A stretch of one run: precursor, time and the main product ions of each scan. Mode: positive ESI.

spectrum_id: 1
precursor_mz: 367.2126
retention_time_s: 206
productMz: [145.102, 147.113, 185.136, 215.142, 228.189, 237.155, 306.142, 351.173, 365.196, 367.209]
i: [17, 13, 14, 13, 13, 13, 18, 15, 33, 100]

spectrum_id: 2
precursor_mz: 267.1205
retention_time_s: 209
productMz: [101.059, 145.053, 170.047, 215.110, 221.161, 224.048, 234.094, 249.125, 258.726, 267.122]
i: [9, 8, 15, 10, 10, 11, 15, 9, 9, 100]

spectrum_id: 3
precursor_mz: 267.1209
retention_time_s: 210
productMz: [97.065, 110.072, 194.108, 222.007, 239.096, 246.139, 249.081, 249.944, 258.093, 267.120]
i: [10, 13, 12, 11, 12, 10, 11, 16, 14, 100]

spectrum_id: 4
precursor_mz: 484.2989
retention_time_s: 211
productMz: [136.078, 345.143, 349.143, 438.299, 466.296, 472.706, 481.251, 481.310, 482.294, 484.301]
i: [6, 10, 18, 11, 11, 7, 8, 7, 15, 100]

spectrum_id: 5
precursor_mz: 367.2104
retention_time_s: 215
productMz: [96.074, 126.082, 181.051, 200.126, 228.094, 329.118, 329.144, 365.151, 365.194, 367.206]
i: [15, 15, 15, 15, 19, 15, 16, 33, 45, 100]

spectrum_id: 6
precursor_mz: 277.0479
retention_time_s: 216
productMz: [121.076, 163.038, 167.112, 168.924, 179.073, 184.083, 201.109, 229.110, 255.021, 277.047]
i: [15, 12, 15, 13, 12, 14, 12, 14, 18, 100]

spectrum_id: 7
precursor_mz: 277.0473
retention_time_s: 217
productMz: [86.097, 95.068, 127.937, 132.049, 149.024, 163.155, 171.030, 183.081, 191.066, 277.047]
i: [10, 10, 12, 12, 9, 9, 10, 9, 10, 100]

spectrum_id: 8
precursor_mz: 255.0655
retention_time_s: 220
productMz: [87.041, 119.049, 123.048, 147.072, 163.041, 181.064, 199.076, 227.074, 232.163, 255.066]
i: [1, 1, 1, 1, 3, 1, 4, 4, 1, 100]

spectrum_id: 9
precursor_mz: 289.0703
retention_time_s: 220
productMz: [145.030, 151.039, 153.018, 154.016, 163.042, 189.008, 223.117, 276.128, 277.108, 287.057]
i: [23, 21, 80, 15, 27, 15, 17, 16, 14, 100]

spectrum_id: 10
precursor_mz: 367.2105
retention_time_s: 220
productMz: [81.069, 122.030, 200.106, 263.067, 300.209, 341.227, 351.097, 362.214, 365.165, 365.210]
i: [64, 64, 76, 87, 78, 62, 87, 69, 75, 100]

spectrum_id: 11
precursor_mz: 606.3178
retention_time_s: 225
productMz: [133.061, 206.118, 222.113, 246.016, 277.187, 424.260, 440.253, 442.267, 604.240, 606.321]
i: [14, 32, 12, 11, 22, 15, 17, 21, 13, 100]

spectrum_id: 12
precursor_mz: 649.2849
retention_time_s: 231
productMz: [253.133, 303.140, 305.153, 346.159, 387.232, 476.186, 477.183, 617.266, 618.261, 649.285]
i: [24, 26, 41, 25, 22, 23, 48, 59, 22, 100]

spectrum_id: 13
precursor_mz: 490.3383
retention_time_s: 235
productMz: [133.103, 145.101, 209.141, 211.082, 263.139, 293.208, 332.094, 474.739, 488.334, 490.342]
i: [27, 15, 15, 19, 25, 18, 16, 18, 20, 100]

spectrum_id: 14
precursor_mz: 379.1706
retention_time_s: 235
productMz: [173.094, 174.088, 194.033, 202.122, 216.141, 217.142, 232.286, 234.095, 363.134, 379.170]
i: [8, 13, 8, 100, 26, 24, 8, 10, 8, 46]

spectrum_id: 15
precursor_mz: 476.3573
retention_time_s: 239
productMz: [81.036, 122.035, 207.117, 348.710, 397.713, 404.016, 466.245, 474.225, 474.300, 476.361]
i: [14, 17, 13, 14, 14, 16, 15, 23, 13, 100]

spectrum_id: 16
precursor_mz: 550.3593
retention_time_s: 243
productMz: [158.073, 176.091, 237.128, 366.228, 527.255, 532.280, 532.345, 537.465, 547.193, 550.358]
i: [8, 11, 6, 6, 7, 8, 15, 6, 8, 100]

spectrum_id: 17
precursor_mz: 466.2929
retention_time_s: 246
productMz: [125.095, 156.080, 302.146, 381.159, 420.280, 422.298, 448.273, 464.224, 464.297, 466.292]
i: [14, 15, 11, 12, 14, 11, 11, 17, 19, 100]

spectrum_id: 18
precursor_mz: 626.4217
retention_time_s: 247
productMz: [83.076, 118.158, 171.116, 279.149, 321.213, 412.233, 425.309, 460.746, 623.310, 626.423]
i: [9, 10, 9, 10, 9, 12, 10, 11, 9, 100]

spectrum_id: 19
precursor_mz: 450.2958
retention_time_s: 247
productMz: [85.027, 173.118, 292.904, 294.222, 396.463, 397.180, 398.897, 414.209, 448.267, 450.293]
i: [9, 10, 9, 9, 9, 9, 10, 9, 13, 100]

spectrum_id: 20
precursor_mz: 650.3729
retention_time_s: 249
productMz: [177.015, 181.051, 285.130, 307.019, 475.168, 614.352, 632.355, 633.371, 648.288, 650.375]
i: [7, 8, 13, 8, 9, 8, 16, 10, 10, 100]

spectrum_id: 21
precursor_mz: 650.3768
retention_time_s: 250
productMz: [128.071, 140.072, 164.076, 235.104, 285.077, 290.198, 345.145, 455.157, 634.375, 650.376]
i: [8, 11, 8, 8, 9, 8, 9, 10, 8, 100]

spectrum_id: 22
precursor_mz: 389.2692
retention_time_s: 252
productMz: [86.095, 197.135, 353.246, 355.258, 369.234, 371.267, 373.269, 387.184, 387.232, 389.266]
i: [22, 24, 100, 33, 33, 83, 24, 30, 33, 81]

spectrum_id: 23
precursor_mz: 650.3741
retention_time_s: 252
productMz: [139.052, 276.113, 286.128, 303.134, 452.148, 475.170, 532.354, 599.245, 648.342, 650.368]
i: [5, 14, 4, 4, 4, 6, 5, 4, 6, 100]

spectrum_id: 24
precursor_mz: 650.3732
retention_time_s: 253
productMz: [158.080, 176.091, 218.103, 276.109, 427.172, 532.344, 533.352, 599.251, 632.352, 650.375]
i: [8, 5, 3, 11, 3, 3, 3, 3, 6, 100]

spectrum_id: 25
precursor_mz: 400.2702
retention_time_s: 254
productMz: [135.118, 137.027, 336.083, 339.211, 375.059, 392.207, 398.184, 398.274, 398.312, 400.271]
i: [9, 5, 7, 11, 6, 6, 8, 8, 5, 100]

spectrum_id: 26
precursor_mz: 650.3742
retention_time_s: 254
productMz: [135.119, 140.070, 147.121, 158.081, 176.095, 276.106, 281.080, 532.351, 631.279, 650.371]
i: [9, 7, 7, 11, 8, 14, 10, 11, 10, 100]

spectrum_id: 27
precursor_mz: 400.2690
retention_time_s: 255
productMz: [82.036, 85.029, 144.101, 153.126, 161.141, 303.257, 305.192, 371.204, 398.242, 400.272]
i: [5, 7, 7, 8, 5, 6, 5, 5, 12, 100]

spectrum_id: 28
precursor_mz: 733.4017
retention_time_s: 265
productMz: [159.118, 163.060, 273.183, 353.251, 355.260, 373.272, 374.278, 391.286, 392.269, 571.342]
i: [20, 61, 22, 61, 100, 83, 39, 48, 20, 41]

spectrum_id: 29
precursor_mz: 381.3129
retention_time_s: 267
productMz: [89.109, 140.997, 159.116, 180.037, 217.145, 346.276, 363.306, 364.301, 379.214, 379.290]
i: [70, 72, 89, 92, 87, 77, 74, 91, 74, 100]

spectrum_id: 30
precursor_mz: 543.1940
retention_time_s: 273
productMz: [184.080, 269.194, 289.148, 344.121, 409.215, 427.217, 444.192, 445.231, 445.290, 543.193]
i: [22, 16, 12, 14, 19, 52, 13, 34, 14, 100]

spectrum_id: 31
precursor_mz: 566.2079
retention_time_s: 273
productMz: [407.181, 427.217, 428.218, 445.224, 446.231, 463.236, 525.191, 526.186, 543.192, 545.195]
i: [10, 35, 15, 62, 18, 25, 19, 13, 100, 14]

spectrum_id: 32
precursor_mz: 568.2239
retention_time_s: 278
productMz: [393.210, 411.222, 412.225, 429.229, 430.233, 447.242, 491.176, 527.198, 545.209, 546.213]
i: [17, 39, 13, 26, 9, 23, 10, 67, 100, 19]

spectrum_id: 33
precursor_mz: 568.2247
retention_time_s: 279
productMz: [355.261, 393.212, 411.218, 412.223, 429.233, 447.240, 527.197, 528.200, 545.208, 546.213]
i: [14, 26, 47, 14, 23, 24, 53, 15, 100, 22]

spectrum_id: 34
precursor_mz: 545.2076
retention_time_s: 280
productMz: [355.261, 411.216, 427.208, 429.232, 430.242, 447.246, 509.193, 527.195, 528.201, 545.209]
i: [22, 80, 20, 54, 33, 40, 30, 70, 34, 100]

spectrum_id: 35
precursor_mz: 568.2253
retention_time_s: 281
productMz: [393.209, 411.222, 412.221, 429.232, 447.242, 465.255, 527.198, 528.203, 545.209, 546.211]
i: [16, 47, 13, 35, 26, 12, 63, 19, 100, 21]

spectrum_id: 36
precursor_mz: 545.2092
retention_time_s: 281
productMz: [355.261, 356.266, 374.288, 392.284, 411.219, 429.232, 447.241, 527.202, 528.207, 545.208]
i: [26, 40, 27, 29, 47, 51, 23, 80, 18, 100]

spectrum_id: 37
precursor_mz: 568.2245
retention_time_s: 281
productMz: [393.213, 411.221, 429.232, 447.241, 509.198, 527.199, 528.205, 545.208, 546.212, 547.207]
i: [12, 48, 34, 29, 9, 58, 13, 100, 14, 11]

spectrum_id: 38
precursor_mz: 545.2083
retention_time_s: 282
productMz: [355.262, 356.270, 374.275, 392.284, 393.214, 411.224, 429.236, 429.299, 527.198, 545.212]
i: [53, 39, 45, 42, 31, 28, 36, 32, 87, 100]

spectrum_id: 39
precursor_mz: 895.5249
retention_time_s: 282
productMz: [353.247, 355.264, 356.266, 371.259, 373.274, 374.278, 389.267, 407.278, 797.557, 798.558]
i: [25, 85, 31, 63, 100, 35, 45, 38, 59, 21]

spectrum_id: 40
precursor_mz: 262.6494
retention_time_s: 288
productMz: [147.116, 149.132, 177.085, 194.098, 206.115, 214.806, 215.122, 232.109, 233.127, 261.114]
i: [59, 63, 69, 48, 90, 47, 100, 48, 69, 51]

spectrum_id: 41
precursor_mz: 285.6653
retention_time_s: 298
productMz: [215.121, 224.124, 233.132, 245.141, 251.141, 254.145, 260.148, 263.148, 272.158, 283.151]
i: [44, 100, 57, 33, 75, 38, 85, 71, 45, 30]

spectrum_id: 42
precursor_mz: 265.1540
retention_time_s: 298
productMz: [176.079, 194.241, 206.114, 215.120, 224.125, 226.124, 233.128, 235.817, 242.131, 254.161]
i: [22, 22, 31, 34, 100, 16, 39, 17, 33, 26]

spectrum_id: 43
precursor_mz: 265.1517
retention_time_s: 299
productMz: [157.018, 170.078, 206.115, 215.119, 217.079, 224.126, 229.079, 233.131, 245.145, 254.144]
i: [19, 25, 30, 19, 19, 100, 21, 33, 30, 64]

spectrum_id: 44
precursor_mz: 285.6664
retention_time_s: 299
productMz: [206.117, 215.112, 224.129, 232.126, 233.130, 254.145, 260.145, 263.150, 272.158, 274.166]
i: [26, 21, 46, 21, 100, 56, 48, 39, 41, 31]

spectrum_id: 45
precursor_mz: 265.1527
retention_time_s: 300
productMz: [82.919, 169.080, 184.089, 196.097, 198.238, 206.114, 224.124, 233.129, 254.148, 263.152]
i: [22, 29, 26, 25, 22, 29, 100, 92, 97, 40]

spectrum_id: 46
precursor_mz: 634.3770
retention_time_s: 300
productMz: [140.073, 158.084, 200.092, 276.109, 355.262, 356.278, 373.276, 616.372, 632.368, 634.378]
i: [7, 7, 5, 11, 8, 6, 7, 12, 6, 100]

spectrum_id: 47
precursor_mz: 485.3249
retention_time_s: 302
productMz: [173.134, 186.134, 191.147, 201.161, 203.185, 405.305, 441.298, 467.319, 468.314, 471.314]
i: [51, 25, 25, 21, 29, 21, 23, 100, 32, 20]

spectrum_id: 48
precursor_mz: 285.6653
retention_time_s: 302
productMz: [119.083, 177.087, 197.111, 206.114, 209.117, 215.121, 224.125, 233.131, 242.133, 254.148]
i: [15, 13, 20, 31, 14, 100, 54, 51, 16, 29]

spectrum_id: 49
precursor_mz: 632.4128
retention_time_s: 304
productMz: [195.139, 355.263, 356.273, 373.275, 374.276, 429.234, 445.226, 447.239, 465.256, 632.410]
i: [42, 100, 53, 66, 46, 49, 67, 60, 92, 81]

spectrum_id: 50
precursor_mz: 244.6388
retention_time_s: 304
productMz: [157.105, 200.118, 205.118, 206.114, 214.111, 224.124, 232.121, 233.132, 241.130, 242.134]
i: [31, 53, 32, 26, 34, 66, 93, 100, 90, 34]

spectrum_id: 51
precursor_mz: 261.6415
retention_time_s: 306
productMz: [106.075, 107.087, 148.067, 200.092, 223.081, 223.119, 232.123, 241.129, 250.133, 259.139]
i: [6, 8, 6, 7, 6, 36, 57, 100, 53, 7]

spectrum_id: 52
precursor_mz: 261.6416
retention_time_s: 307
productMz: [120.094, 164.086, 177.083, 223.118, 227.270, 232.122, 241.128, 247.888, 250.132, 255.763]
i: [9, 10, 9, 45, 12, 63, 100, 9, 51, 9]

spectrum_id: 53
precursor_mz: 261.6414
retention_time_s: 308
productMz: [82.984, 182.094, 200.113, 205.113, 223.118, 232.123, 241.130, 249.131, 250.131, 252.736]
i: [10, 11, 9, 11, 51, 23, 100, 19, 66, 11]

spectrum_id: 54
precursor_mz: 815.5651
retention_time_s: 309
productMz: [335.238, 353.247, 354.251, 355.266, 371.258, 373.274, 389.271, 390.270, 391.283, 407.280]
i: [22, 100, 30, 54, 61, 71, 67, 19, 30, 64]

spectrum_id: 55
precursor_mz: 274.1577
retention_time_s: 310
productMz: [85.063, 191.087, 215.120, 224.124, 233.134, 245.156, 251.132, 260.151, 263.150, 272.151]
i: [25, 23, 100, 92, 54, 24, 74, 28, 50, 49]

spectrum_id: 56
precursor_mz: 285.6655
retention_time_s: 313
productMz: [206.114, 215.120, 224.126, 233.132, 242.135, 254.145, 260.148, 263.151, 272.156, 274.159]
i: [21, 65, 100, 88, 42, 32, 23, 81, 65, 19]

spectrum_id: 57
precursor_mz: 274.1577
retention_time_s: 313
productMz: [183.120, 215.121, 220.121, 224.126, 233.074, 233.129, 234.133, 235.118, 254.025, 260.151]
i: [64, 100, 59, 56, 46, 70, 70, 70, 44, 80]

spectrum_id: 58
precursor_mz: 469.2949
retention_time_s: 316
productMz: [355.267, 429.230, 431.274, 437.275, 437.776, 446.280, 446.779, 447.241, 448.243, 465.254]
i: [14, 20, 17, 51, 26, 100, 39, 65, 22, 15]

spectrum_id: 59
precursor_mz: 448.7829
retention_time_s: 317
productMz: [157.103, 429.228, 436.267, 436.779, 437.277, 438.259, 445.234, 446.280, 446.781, 447.242]
i: [32, 30, 28, 31, 61, 29, 35, 90, 74, 100]

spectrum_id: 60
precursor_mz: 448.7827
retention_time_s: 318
productMz: [427.222, 427.772, 428.246, 429.229, 429.307, 437.282, 437.770, 446.276, 446.777, 447.243]
i: [25, 26, 29, 26, 28, 68, 35, 100, 49, 73]

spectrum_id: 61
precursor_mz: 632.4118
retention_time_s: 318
productMz: [133.103, 173.134, 355.264, 391.295, 429.234, 437.994, 447.237, 456.336, 465.257, 632.409]
i: [16, 12, 18, 15, 15, 12, 28, 15, 43, 100]

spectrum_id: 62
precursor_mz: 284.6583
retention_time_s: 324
productMz: [223.117, 224.124, 232.120, 241.126, 242.138, 254.147, 260.144, 271.146, 273.149, 282.156]
i: [85, 76, 72, 42, 62, 62, 45, 64, 100, 100]

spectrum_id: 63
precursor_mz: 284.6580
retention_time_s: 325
productMz: [165.076, 223.114, 232.120, 233.132, 241.125, 242.140, 262.144, 271.149, 273.149, 282.155]
i: [29, 77, 49, 39, 48, 26, 53, 100, 65, 34]

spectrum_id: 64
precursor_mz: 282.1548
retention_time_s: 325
productMz: [204.101, 208.109, 223.128, 232.120, 241.136, 250.137, 259.140, 263.235, 271.155, 282.155]
i: [30, 31, 31, 100, 32, 43, 35, 29, 53, 47]

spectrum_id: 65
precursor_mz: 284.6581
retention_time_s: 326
productMz: [214.113, 223.119, 224.128, 232.125, 232.292, 241.133, 253.137, 262.145, 271.151, 273.143]
i: [56, 100, 73, 77, 32, 60, 32, 33, 78, 32]

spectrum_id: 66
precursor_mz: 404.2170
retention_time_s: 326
productMz: [162.145, 217.174, 335.234, 343.259, 353.249, 370.856, 371.256, 387.248, 389.228, 389.271]
i: [17, 17, 33, 22, 78, 19, 100, 30, 19, 73]

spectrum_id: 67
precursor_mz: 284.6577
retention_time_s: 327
productMz: [179.073, 205.111, 214.111, 223.117, 232.124, 241.128, 250.134, 253.139, 271.147, 273.147]
i: [23, 30, 40, 100, 61, 86, 29, 83, 70, 29]

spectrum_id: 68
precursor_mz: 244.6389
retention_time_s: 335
productMz: [107.085, 177.090, 183.086, 206.115, 215.122, 224.125, 233.130, 241.132, 242.137, 243.138]
i: [6, 6, 7, 9, 16, 56, 95, 5, 100, 9]

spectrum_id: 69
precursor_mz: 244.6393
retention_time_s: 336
productMz: [81.068, 170.077, 176.077, 190.099, 200.105, 215.118, 224.126, 232.128, 233.131, 242.136]
i: [4, 6, 3, 3, 3, 5, 27, 3, 69, 100]

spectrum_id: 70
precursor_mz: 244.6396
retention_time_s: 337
productMz: [107.085, 170.077, 177.084, 193.040, 206.115, 215.121, 224.125, 226.971, 233.130, 242.137]
i: [7, 25, 6, 9, 22, 6, 50, 6, 100, 95]

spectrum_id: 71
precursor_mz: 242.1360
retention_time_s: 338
productMz: [107.072, 169.069, 197.105, 206.113, 224.127, 230.088, 233.130, 234.128, 239.176, 242.135]
i: [9, 11, 12, 17, 80, 12, 100, 10, 11, 74]

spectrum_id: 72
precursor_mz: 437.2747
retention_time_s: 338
productMz: [175.153, 247.165, 257.231, 355.263, 356.265, 374.275, 400.230, 407.758, 409.187, 427.192]
i: [20, 15, 15, 100, 15, 17, 15, 17, 23, 20]

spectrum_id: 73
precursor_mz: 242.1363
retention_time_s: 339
productMz: [133.106, 135.120, 176.077, 176.098, 194.107, 206.120, 213.080, 224.127, 233.130, 242.136]
i: [9, 9, 11, 10, 9, 10, 12, 66, 70, 100]

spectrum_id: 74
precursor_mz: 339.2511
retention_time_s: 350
productMz: [85.029, 185.054, 202.124, 230.151, 286.135, 321.086, 323.238, 331.161, 337.235, 339.250]
i: [6, 6, 7, 6, 9, 6, 7, 8, 14, 100]

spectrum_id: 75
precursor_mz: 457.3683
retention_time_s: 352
productMz: [133.103, 159.115, 203.145, 207.173, 219.171, 221.188, 291.194, 421.346, 439.351, 457.362]
i: [37, 57, 35, 34, 29, 32, 30, 53, 57, 100]

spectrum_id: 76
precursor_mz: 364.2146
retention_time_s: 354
productMz: [98.975, 158.997, 177.008, 341.191, 341.702, 343.700, 344.204, 352.708, 353.210, 353.714]
i: [15, 38, 53, 19, 13, 13, 9, 100, 46, 12]

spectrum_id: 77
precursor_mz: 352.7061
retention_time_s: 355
productMz: [121.103, 135.115, 158.992, 177.012, 200.158, 214.057, 230.281, 300.155, 335.175, 344.201]
i: [64, 92, 66, 100, 49, 49, 54, 51, 67, 71]

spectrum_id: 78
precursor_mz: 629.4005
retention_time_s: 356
productMz: [147.115, 221.123, 398.210, 439.360, 552.365, 626.390, 626.898, 627.393, 627.896, 629.401]
i: [4, 4, 4, 4, 4, 20, 8, 7, 5, 100]

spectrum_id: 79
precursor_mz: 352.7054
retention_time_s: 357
productMz: [81.074, 84.077, 98.979, 111.079, 132.959, 176.143, 233.045, 263.236, 324.734, 344.074]
i: [97, 83, 75, 78, 89, 83, 89, 100, 81, 92]

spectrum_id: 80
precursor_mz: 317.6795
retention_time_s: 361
productMz: [121.103, 187.148, 229.961, 256.137, 263.240, 281.251, 304.169, 306.176, 306.673, 314.166]
i: [14, 14, 12, 19, 14, 27, 35, 100, 40, 12]

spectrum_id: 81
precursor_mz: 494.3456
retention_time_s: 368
productMz: [85.025, 123.045, 124.047, 305.248, 315.231, 333.240, 353.194, 355.266, 435.285, 494.344]
i: [7, 19, 4, 7, 5, 13, 4, 5, 4, 100]

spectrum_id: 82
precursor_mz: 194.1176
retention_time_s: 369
productMz: [127.011, 131.947, 135.045, 136.049, 194.120]
i: [8, 8, 34, 11, 100]

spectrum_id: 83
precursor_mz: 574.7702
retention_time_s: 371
productMz: [145.103, 147.121, 237.031, 279.039, 481.083, 554.257, 563.264, 563.769, 564.278, 564.763]
i: [8, 8, 7, 15, 18, 17, 100, 34, 12, 8]

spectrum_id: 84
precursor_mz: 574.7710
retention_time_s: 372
productMz: [279.039, 335.027, 425.095, 481.081, 482.091, 554.252, 554.766, 563.265, 563.761, 564.253]
i: [60, 21, 29, 71, 23, 25, 25, 100, 65, 24]

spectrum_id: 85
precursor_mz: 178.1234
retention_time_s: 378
productMz: [91.056, 119.050, 125.057, 169.851, 178.125]
i: [6, 10, 17, 5, 100]

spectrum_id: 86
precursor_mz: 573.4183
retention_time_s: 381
productMz: [135.119, 147.116, 203.177, 219.170, 233.192, 279.044, 423.363, 424.367, 430.255, 441.377]
i: [20, 28, 23, 25, 29, 23, 100, 32, 21, 40]

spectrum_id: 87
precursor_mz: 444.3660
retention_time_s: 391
productMz: [81.071, 85.028, 143.112, 153.128, 218.045, 302.109, 328.056, 425.332, 442.302, 444.369]
i: [23, 35, 21, 30, 25, 22, 23, 29, 36, 100]

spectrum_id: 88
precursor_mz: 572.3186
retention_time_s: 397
productMz: [128.036, 176.090, 220.036, 274.069, 299.258, 300.262, 440.287, 536.296, 552.803, 572.317]
i: [9, 8, 11, 14, 100, 10, 5, 6, 5, 36]

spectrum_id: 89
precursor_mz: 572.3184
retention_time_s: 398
productMz: [158.080, 220.036, 243.219, 256.058, 274.069, 299.259, 300.260, 518.292, 557.295, 572.320]
i: [13, 5, 4, 4, 11, 100, 8, 10, 5, 30]

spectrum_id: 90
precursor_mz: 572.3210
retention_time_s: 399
productMz: [220.035, 260.050, 274.068, 299.259, 300.263, 423.357, 518.275, 536.296, 570.319, 572.320]
i: [12, 5, 26, 100, 10, 5, 6, 7, 7, 55]

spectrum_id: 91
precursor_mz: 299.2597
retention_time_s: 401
productMz: [108.088, 133.100, 135.083, 239.941, 241.974, 244.226, 255.147, 257.281, 261.234, 280.261]
i: [30, 25, 28, 26, 26, 26, 29, 40, 26, 100]

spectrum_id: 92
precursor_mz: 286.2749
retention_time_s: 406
productMz: [111.117, 135.119, 214.857, 247.250, 252.283, 256.263, 268.275, 270.282, 275.114, 286.275]
i: [6, 11, 8, 7, 7, 15, 6, 8, 6, 100]

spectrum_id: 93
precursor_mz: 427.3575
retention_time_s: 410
productMz: [121.100, 133.101, 177.164, 189.164, 201.162, 215.180, 219.174, 409.346, 410.347, 427.354]
i: [26, 24, 85, 17, 27, 20, 17, 100, 17, 100]

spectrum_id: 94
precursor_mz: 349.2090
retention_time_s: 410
productMz: [158.995, 177.009, 308.182, 308.689, 326.200, 328.700, 329.198, 337.701, 338.204, 338.700]
i: [33, 32, 12, 8, 8, 12, 11, 100, 29, 8]

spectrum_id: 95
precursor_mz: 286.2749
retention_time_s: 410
productMz: [85.100, 154.092, 220.126, 234.239, 240.271, 256.260, 257.282, 268.269, 270.288, 286.277]
i: [19, 14, 17, 23, 27, 17, 16, 41, 18, 100]

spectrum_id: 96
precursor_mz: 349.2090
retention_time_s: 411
productMz: [98.975, 158.997, 177.008, 189.009, 308.182, 326.192, 328.697, 337.702, 338.206, 338.701]
i: [7, 26, 17, 8, 10, 16, 15, 100, 49, 15]

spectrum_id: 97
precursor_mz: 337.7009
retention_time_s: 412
productMz: [132.957, 143.002, 177.095, 199.131, 216.186, 235.173, 313.064, 316.181, 326.699, 337.703]
i: [14, 17, 21, 17, 15, 16, 16, 18, 28, 100]

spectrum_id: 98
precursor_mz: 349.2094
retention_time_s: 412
productMz: [158.998, 177.006, 317.187, 326.195, 326.698, 328.699, 329.204, 337.699, 338.203, 338.704]
i: [17, 9, 19, 28, 10, 19, 11, 100, 44, 15]

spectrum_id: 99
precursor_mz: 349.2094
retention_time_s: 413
productMz: [98.977, 158.996, 177.006, 308.186, 317.688, 326.193, 327.199, 328.694, 337.702, 338.204]
i: [10, 33, 26, 19, 15, 34, 16, 21, 100, 72]

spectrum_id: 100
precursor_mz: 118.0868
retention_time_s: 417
productMz: [117.072, 118.008, 118.056, 118.085]
i: [5, 6, 12, 100]

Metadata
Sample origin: Mus musculus
Acquired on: maXis
Preparation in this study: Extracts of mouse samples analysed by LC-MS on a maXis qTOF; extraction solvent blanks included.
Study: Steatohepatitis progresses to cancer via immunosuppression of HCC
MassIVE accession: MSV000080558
